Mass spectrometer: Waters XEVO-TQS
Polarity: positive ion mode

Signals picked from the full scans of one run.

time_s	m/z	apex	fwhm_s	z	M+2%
258	751.530	7.0e7	42	-	-
258	751.978	6.8e7	42	-	-
258	751.594	6.8e7	40	-	-
258	736.745	6.1e7	27	-	-
258	737.065	6.0e7	30	-	-
258	736.680	5.9e7	27	-	-
258	750.378	5.9e7	40	-	-
259	736.617	5.6e7	24	-	-
259	752.298	4.6e7	27	-	-
259	712.422	3.8e7	66	-	-
260	736.809	6.5e7	27	-	-
260	736.937	5.9e7	27	-	-
260	737.193	5.4e7	24	-	-
260	736.488	4.9e7	23	-	-
266	734.184	3.6e7	83	-	-
267	409.269	3.8e7	235	-	-
267	408.949	3.8e7	215	-	-
268	831.474	2.8e7	11	-	-
269	409.397	3.1e7	27	-	-
276	409.077	3.9e7	255	-	-
277	408.693	2.7e7	8	-	-
279	734.248	3.2e7	10	-	-
284	240.330	2.8e7	14	-	-
285	833.138	2.7e7	13	-	-
292	487.685	3.5e7	224	-	-
292	240.138	2.9e7	11	-	-
292	760.299	2.8e7	6	-	-
296	831.474	2.8e7	16	-	-
296	833.202	2.7e7	17	-	-
298	612.313	2.7e7	14	-	-
300	833.458	2.8e7	11	-	-
301	409.141	4.0e7	242	-	-
301	409.333	3.8e7	174	-	-
301	408.821	3.6e7	80	-	-
301	408.757	3.4e7	94	-	-
301	409.397	3.1e7	48	-	-
301	408.693	2.9e7	10	-	-
301	833.522	2.6e7	8	-	-
303	833.138	2.8e7	7	-	-
304	833.586	2.7e7	13	-	-
305	709.221	3.2e7	21	-	-
305	833.906	2.6e7	10	-	-
306	752.170	2.9e7	15	-	-
308	833.714	2.7e7	25	-	-
309	760.363	2.8e7	10	-	-
315	833.650	2.6e7	14	-	-
317	408.885	3.7e7	202	-	-
319	833.970	2.7e7	9	-	-
321	362.666	3.1e7	50	-	-
321	612.313	2.9e7	6	-	-
322	409.205	3.6e7	255	-	-
325	760.299	3.0e7	35	-	-
325	833.394	2.6e7	7	-	-
327	694.436	3.4e7	151	-	-
327	833.778	2.9e7	63	-	-
328	752.106	2.8e7	8	-	-
328	833.138	2.8e7	22	-	-
329	831.474	3.1e7	33	-	-
332	833.906	2.5e7	10	-	-
337	712.422	2.7e7	8	-	-
338	833.202	2.7e7	13	-	-
339	326.433	2.9e7	32	-	-
340	409.013	3.9e7	233	-	-
341	331.555	4.0e7	42	-	-
343	240.138	3.2e7	24	-	-
346	709.221	3.2e7	26	-	-
347	240.074	2.7e7	10	-	-
348	833.138	2.7e7	21	-	-
351	751.594	3.3e7	5	-	-
353	833.842	3.2e7	26	-	-
354	408.821	3.1e7	55	-	-
354	408.693	3.0e7	10	-	-
355	833.394	2.9e7	11	-	-
355	833.458	2.8e7	14	-	-
357	240.330	2.8e7	16	-	-
359	833.714	2.9e7	38	-	-
361	833.330	2.6e7	24	-	-
367	362.666	2.9e7	5	-	-
367	760.363	2.8e7	31	-	-
367	751.850	2.8e7	38	-	-
367	751.722	2.7e7	17	-	-
369	751.594	2.6e7	19	-	-
370	408.757	2.9e7	18	-	-
370	714.982	2.8e7	9	-	-
371	686.499	2.8e7	18	-	-
373	734.184	3.1e7	45	-	-
373	751.786	2.9e7	22	-	-
373	714.918	2.8e7	18	-	-
373	714.854	2.5e7	7	-	-
377	833.842	2.9e7	16	-	-
385	833.266	2.7e7	26	-	-
387	240.202	2.8e7	24	-	-
387	362.666	2.7e7	23	-	-
387	834.034	2.7e7	10	-	-
392	409.397	2.8e7	16	-	-
395	686.499	2.9e7	31	-	-
395	612.313	2.6e7	8	-	-
397	408.757	2.8e7	16	-	-
399	609.369	2.8e7	11	-	-
401	760.363	2.6e7	13	-	-
402	751.466	3.2e7	10	-	-
402	714.854	2.7e7	6	-	-
403	709.221	3.6e7	57	-	-
405	326.433	2.8e7	11	-	-
405	714.918	2.8e7	9	-	-
408	714.982	2.6e7	7	-	-
410	515.850	2.6e7	7	-	-
412	609.369	2.9e7	26	-	-
412	833.202	2.8e7	16	-	-
412	833.266	2.7e7	8	-	-
413	833.714	2.8e7	17	-	-
413	715.046	2.6e7	17	-	-
415	734.184	3.0e7	24	-	-
417	408.757	2.8e7	7	-	-
417	240.074	2.5e7	10	-	-
420	833.650	2.8e7	47	-	-
420	714.726	2.8e7	21	-	-
423	760.427	2.9e7	9	-	-
423	833.394	2.9e7	75	-	-
423	714.662	2.6e7	13	-	-
424	362.666	2.8e7	21	-	-
425	515.850	2.9e7	15	-	-
425	240.202	2.7e7	15	-	-
425	750.442	2.6e7	13	-	-
425	714.790	2.5e7	6	-	-
429	240.074	2.8e7	18	-	-
429	240.138	2.6e7	14	-	-
432	240.266	3.0e7	27	-	-
432	833.138	2.9e7	71	-	-
432	714.854	2.5e7	8	-	-
437	712.422	2.7e7	8	-	-
439	833.330	3.1e7	33	-	-
442	694.500	2.7e7	8	-	-
442	714.982	2.5e7	7	-	-
445	362.666	3.1e7	91	-	-
445	751.402	2.9e7	23	-	-
450	714.662	2.6e7	10	-	-
450	240.138	2.5e7	10	-	-
452	750.442	2.8e7	8	-	-
453	240.202	2.7e7	30	-	-
458	715.046	2.7e7	9	-	-
459	714.854	2.9e7	33	-	-
459	834.098	2.6e7	10	-	-
460	409.333	3.1e7	35	-	-
460	408.757	2.7e7	10	-	-
467	833.650	2.9e7	63	-	-
468	240.266	3.0e7	27	-	-
468	712.422	2.7e7	13	-	-
469	834.034	3.0e7	16	-	-
469	612.313	2.8e7	15	-	-
471	408.821	3.0e7	43	-	-
471	734.184	3.0e7	64	-	-
473	714.918	2.6e7	42	-	-
474	760.491	2.7e7	13	-	-
477	833.202	2.9e7	22	-	-
480	709.221	3.2e7	33	-	-
480	714.982	3.0e7	29	-	-
480	240.074	2.7e7	22	-	-
481	686.499	3.0e7	91	-	-
481	240.202	2.8e7	40	-	-
481	712.422	2.6e7	10	-	-
483	326.433	2.9e7	21	-	-
488	409.333	3.0e7	11	-	-
489	751.402	2.9e7	10	-	-
490	612.313	3.1e7	42	-	-
492	750.442	2.5e7	7	-	-
493	408.949	3.1e7	14	-	-
498	709.221	3.3e7	17	-	-
498	240.138	2.9e7	47	-	-
500	331.555	4.2e7	167	-	-
500	240.266	2.6e7	21	-	-
501	834.034	2.9e7	19	-	-
501	408.885	2.9e7	18	-	-
505	240.330	2.8e7	14	-	-
507	409.269	2.8e7	16	-	-
507	751.338	2.8e7	21	-	-
508	833.330	3.0e7	62	-	-
509	459.775	2.8e7	11	-	-
512	734.184	3.5e7	17	-	-
512	409.141	3.1e7	8	-	-
513	760.427	2.8e7	13	-	-
514	712.422	2.9e7	19	-	-
514	240.074	2.8e7	38	-	-
514	409.333	2.6e7	9	-	-
515	535.949	2.6e7	11	-	-
516	408.885	2.7e7	8	-	-
517	714.918	3.1e7	49	-	-
517	834.098	2.9e7	39	-	-
519	714.854	3.1e7	23	-	-
523	409.013	3.1e7	33	-	-
523	612.377	2.4e7	9	-	-
525	331.555	4.4e7	35	-	-
528	751.402	2.9e7	10	-	-
529	715.046	2.9e7	22	-	-
529	240.138	2.7e7	9	-	-
530	487.685	3.0e7	15	-	-
531	734.184	3.0e7	24	-	-
531	240.266	2.9e7	13	-	-
532	831.410	2.9e7	13	-	-
532	326.433	2.7e7	15	-	-
